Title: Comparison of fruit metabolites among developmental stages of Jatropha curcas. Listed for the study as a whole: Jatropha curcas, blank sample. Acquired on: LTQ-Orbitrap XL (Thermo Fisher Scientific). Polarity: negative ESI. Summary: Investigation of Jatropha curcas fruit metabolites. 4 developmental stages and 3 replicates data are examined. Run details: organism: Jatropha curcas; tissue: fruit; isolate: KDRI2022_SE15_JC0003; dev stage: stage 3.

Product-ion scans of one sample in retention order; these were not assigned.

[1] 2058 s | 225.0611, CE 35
strong (>30%): 178.9498

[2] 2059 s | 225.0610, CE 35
strong (>30%): 178.9306

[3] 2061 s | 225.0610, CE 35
strong (>30%): 178.9612

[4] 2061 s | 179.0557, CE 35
strong (>30%): 89.0489 118.9525 143.0181 161.0081
medium (5-30%): 71.0538 87.0088 101.0495 113.1141 130.9076 148.9380 159.1181
weak (<5%): 116.8786 124.9402 141.0446

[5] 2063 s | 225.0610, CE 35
strong (>30%): 179.1145
medium (5-30%): 178.5045

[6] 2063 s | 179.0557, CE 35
strong (>30%): 89.0568 118.9225 143.0103 160.9600
medium (5-30%): 71.0528 87.0946 101.1111 106.8494 113.0436 131.0053 148.9061 158.9806
weak (<5%): 125.0825

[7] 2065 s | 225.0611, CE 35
strong (>30%): 178.9586

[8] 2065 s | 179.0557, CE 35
strong (>30%): 88.9908 118.9419 143.1146 160.9787
medium (5-30%): 87.0986 101.1210 113.0915 125.1292 130.9648 149.0968 159.1221
weak (<5%): 70.9911

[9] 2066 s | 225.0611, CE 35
strong (>30%): 179.0634

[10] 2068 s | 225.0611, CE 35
strong (>30%): 178.9498

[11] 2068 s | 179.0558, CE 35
strong (>30%): 89.0381 119.0435 143.0777 160.9743
medium (5-30%): 59.0502 71.0124 87.0762 101.1203 113.0956 125.0522 131.0265 149.0123
weak (<5%): 158.9621

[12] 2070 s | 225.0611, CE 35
strong (>30%): 179.0065

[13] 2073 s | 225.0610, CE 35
strong (>30%): 178.9649

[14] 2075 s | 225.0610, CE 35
strong (>30%): 179.0325

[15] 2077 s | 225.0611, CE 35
strong (>30%): 179.0159

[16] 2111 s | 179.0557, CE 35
strong (>30%): 89.0086 143.1150 161.0785
medium (5-30%): 86.9888 101.0441 106.8621 113.0771 117.0547 118.9806 131.0245 149.0602 159.2057
weak (<5%): 71.0987 124.9921

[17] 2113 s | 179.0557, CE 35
strong (>30%): 88.9850 118.9697 143.0024 161.0482
medium (5-30%): 101.0981 112.9579 117.0603 130.9612 149.0298 158.9853
weak (<5%): 58.9466 125.1054

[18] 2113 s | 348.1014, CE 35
strong (>30%): 207.1235 304.1204

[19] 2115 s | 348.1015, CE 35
strong (>30%): 207.0489 304.0681

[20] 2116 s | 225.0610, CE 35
strong (>30%): 178.9835

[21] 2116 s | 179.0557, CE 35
strong (>30%): 89.0102 143.1197 161.0562
medium (5-30%): 71.0072 87.0607 101.0258 113.0113 117.0335 118.9700 131.1298 148.9824 159.0608
weak (<5%): 125.0748 140.9562

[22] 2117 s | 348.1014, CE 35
strong (>30%): 207.0451 304.0628

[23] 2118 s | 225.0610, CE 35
strong (>30%): 178.9607

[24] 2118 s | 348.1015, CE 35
strong (>30%): 207.0615 304.0272

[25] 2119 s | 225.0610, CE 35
strong (>30%): 178.9474

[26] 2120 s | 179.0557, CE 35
strong (>30%): 88.9680 119.0466 143.1115 161.0412
medium (5-30%): 71.0954 87.0010 101.0482 113.1465 117.0760 131.0293 148.9308 159.1272
weak (<5%): 125.0638 141.0544

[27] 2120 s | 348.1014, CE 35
strong (>30%): 207.0464 304.0403

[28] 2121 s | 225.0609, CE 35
strong (>30%): 178.9779

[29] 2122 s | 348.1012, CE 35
strong (>30%): 207.0431 304.0378

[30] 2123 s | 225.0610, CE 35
strong (>30%): 178.9970

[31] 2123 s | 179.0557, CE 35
strong (>30%): 89.0372 119.0419 143.1030 161.0571
medium (5-30%): 87.0699 101.0001 106.8802 113.0716 130.9881 149.0746 159.0246
weak (<5%): 70.9680 135.0335 140.9953

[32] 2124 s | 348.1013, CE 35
strong (>30%): 207.0236 304.1400

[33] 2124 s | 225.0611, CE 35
strong (>30%): 178.9634

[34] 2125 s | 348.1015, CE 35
strong (>30%): 207.0315 304.0511

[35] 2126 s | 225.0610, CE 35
strong (>30%): 179.0587

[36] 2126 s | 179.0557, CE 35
strong (>30%): 89.0180 118.9563 143.0866 161.0752
medium (5-30%): 86.9746 101.0211 117.0561 130.9652 149.0159 159.0747
weak (<5%): 71.0376

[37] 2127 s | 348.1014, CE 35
strong (>30%): 207.0628 304.0674

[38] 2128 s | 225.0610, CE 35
strong (>30%): 179.0421

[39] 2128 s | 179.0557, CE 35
strong (>30%): 89.0548 142.9837 160.9787
medium (5-30%): 71.0818 87.0948 113.0813 118.9217 131.0310 148.9251
weak (<5%): 101.0135 117.0607 124.9868 141.0336 159.0737

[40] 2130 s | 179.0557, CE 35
strong (>30%): 89.0304 118.9670 143.0627 160.9788
medium (5-30%): 71.0284 86.9762 112.9628 131.0540 148.9873 159.0240
weak (<5%): 101.0918 125.0602 135.0283

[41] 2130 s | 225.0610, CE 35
strong (>30%): 178.9663

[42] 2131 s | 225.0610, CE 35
strong (>30%): 179.0295

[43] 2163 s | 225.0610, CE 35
strong (>30%): 178.9708

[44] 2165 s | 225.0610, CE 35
strong (>30%): 178.9818

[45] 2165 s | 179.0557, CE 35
strong (>30%): 89.0637 119.0055 143.0069 161.0300
medium (5-30%): 87.0742 113.0963 130.9358 148.9921 158.9436
weak (<5%): 117.1383 125.1645

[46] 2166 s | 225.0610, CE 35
strong (>30%): 178.9240

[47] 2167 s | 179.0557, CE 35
strong (>30%): 88.9605 118.9772 143.1098 161.0232
medium (5-30%): 71.0184 86.9409 101.0047 113.1342 130.9107 149.0492
weak (<5%): 125.0321 159.1482

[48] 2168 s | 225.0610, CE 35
strong (>30%): 179.0260

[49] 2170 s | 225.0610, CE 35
strong (>30%): 179.0582

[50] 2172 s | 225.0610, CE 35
strong (>30%): 179.0629

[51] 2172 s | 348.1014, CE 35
strong (>30%): 207.1492 304.0616

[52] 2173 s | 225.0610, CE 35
strong (>30%): 179.0952

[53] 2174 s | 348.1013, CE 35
strong (>30%): 207.0405 304.1261

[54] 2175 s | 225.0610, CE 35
strong (>30%): 179.0394

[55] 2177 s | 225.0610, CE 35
strong (>30%): 179.0423

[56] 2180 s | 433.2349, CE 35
strong (>30%): 152.9739
medium (5-30%): 171.0505

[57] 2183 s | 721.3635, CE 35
strong (>30%): 675.0795
medium (5-30%): 397.1564 674.4595
weak (<5%): 484.2751

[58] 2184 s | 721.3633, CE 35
strong (>30%): 675.0787
medium (5-30%): 397.1552 674.4611
weak (<5%): 484.2618

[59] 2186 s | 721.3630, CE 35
strong (>30%): 674.9799
medium (5-30%): 397.1656
weak (<5%): 484.2391

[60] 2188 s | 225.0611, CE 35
strong (>30%): 178.9880

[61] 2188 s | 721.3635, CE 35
strong (>30%): 675.0054
medium (5-30%): 397.0606
weak (<5%): 484.3354

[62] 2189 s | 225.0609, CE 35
strong (>30%): 178.9987

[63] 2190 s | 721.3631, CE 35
strong (>30%): 675.0188
medium (5-30%): 397.0969 484.3123
weak (<5%): 483.2215

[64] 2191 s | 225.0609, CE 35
strong (>30%): 178.9785

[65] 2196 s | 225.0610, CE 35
strong (>30%): 178.9206

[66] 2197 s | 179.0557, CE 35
strong (>30%): 89.0479 118.9810 143.0950 161.0532
medium (5-30%): 71.0655 87.0348 101.0427 113.0796 117.0909 130.9662 149.0804
weak (<5%): 134.9741 159.1062

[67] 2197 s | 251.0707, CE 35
strong (>30%): 207.1049 208.0880 222.1425 223.2013
medium (5-30%): 149.0748 179.2160 206.1179 209.1105

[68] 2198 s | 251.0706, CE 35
strong (>30%): 207.1025 208.1068 222.0763 223.2260
medium (5-30%): 149.1256 179.1032 209.1558

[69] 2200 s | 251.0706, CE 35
strong (>30%): 207.1701 208.0805 222.0749 223.1683
medium (5-30%): 149.0918 209.0886

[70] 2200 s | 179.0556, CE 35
strong (>30%): 89.0417 118.9578 143.0956 160.9167
medium (5-30%): 71.0766 87.0759 101.0554 113.0705 117.0547 125.0512 130.9686 149.0355 159.1662
weak (<5%): 106.8808

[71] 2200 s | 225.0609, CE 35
strong (>30%): 178.9573

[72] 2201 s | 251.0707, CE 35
strong (>30%): 207.1312 208.1273 222.0610 223.2242
medium (5-30%): 209.1765

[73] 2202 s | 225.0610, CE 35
strong (>30%): 179.0452

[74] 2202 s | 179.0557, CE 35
strong (>30%): 89.0882 118.9970 142.9713 160.9784
medium (5-30%): 86.9856 101.0346 113.0999 125.0487 131.0399 148.9508 159.0112
weak (<5%): 116.8367

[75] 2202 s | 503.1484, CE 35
strong (>30%): 251.1441

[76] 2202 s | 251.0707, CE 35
strong (>30%): 207.1882 208.1493 209.0541 222.1953 223.1471 224.1885
medium (5-30%): 149.1358 150.1092 181.1821 182.1617 206.2222 210.0966
weak (<5%): 166.0840 195.1252

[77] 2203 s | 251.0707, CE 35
strong (>30%): 207.1566 208.1151 222.1622 223.1768
medium (5-30%): 179.1663 209.1237

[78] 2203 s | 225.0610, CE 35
strong (>30%): 178.9823

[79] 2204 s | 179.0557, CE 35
strong (>30%): 88.9516 119.0471 143.1276 161.0888
medium (5-30%): 87.0187 101.1014 113.1267 116.9749 131.0825 149.0113
weak (<5%): 71.0330 107.0166 124.9320 159.0472

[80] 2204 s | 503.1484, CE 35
strong (>30%): 251.0995

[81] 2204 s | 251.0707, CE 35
strong (>30%): 207.1027 208.1517 209.1785 223.1059 224.2417
medium (5-30%): 149.1180 179.2190 180.1700 181.1177 182.0924 195.2030 210.2682 222.0076
weak (<5%): 165.1668

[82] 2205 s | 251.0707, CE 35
strong (>30%): 207.1391 208.1255 222.1639 223.1959
medium (5-30%): 179.1273 193.2073 206.1433 209.1442

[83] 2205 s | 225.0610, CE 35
strong (>30%): 178.9688

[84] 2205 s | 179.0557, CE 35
strong (>30%): 88.9381 119.0173 143.0543 161.1074
medium (5-30%): 87.0620 101.0924 113.1163 130.9516 148.9977 159.0753

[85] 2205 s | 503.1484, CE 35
strong (>30%): 251.0748

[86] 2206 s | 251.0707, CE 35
strong (>30%): 251.0729
medium (5-30%): 207.0344 208.0981 209.1231 223.1709 224.1436
weak (<5%): 105.0789 148.9775 150.1240 179.1986 180.1252 181.0313 222.1456

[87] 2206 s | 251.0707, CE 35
strong (>30%): 207.1425 208.1853 222.1167 223.1120
medium (5-30%): 209.1778

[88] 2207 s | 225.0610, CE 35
strong (>30%): 179.0306

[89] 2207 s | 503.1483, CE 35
strong (>30%): 251.1120

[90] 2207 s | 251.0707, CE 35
strong (>30%): 208.1641 209.0780 223.1181 224.2176
medium (5-30%): 149.0375 180.2024 181.0688 194.2227 196.2229 210.1943
weak (<5%): 117.0679 150.1781 170.1281 206.2390

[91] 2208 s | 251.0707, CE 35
strong (>30%): 207.1704 208.0816 222.0635 223.1553
medium (5-30%): 209.1214
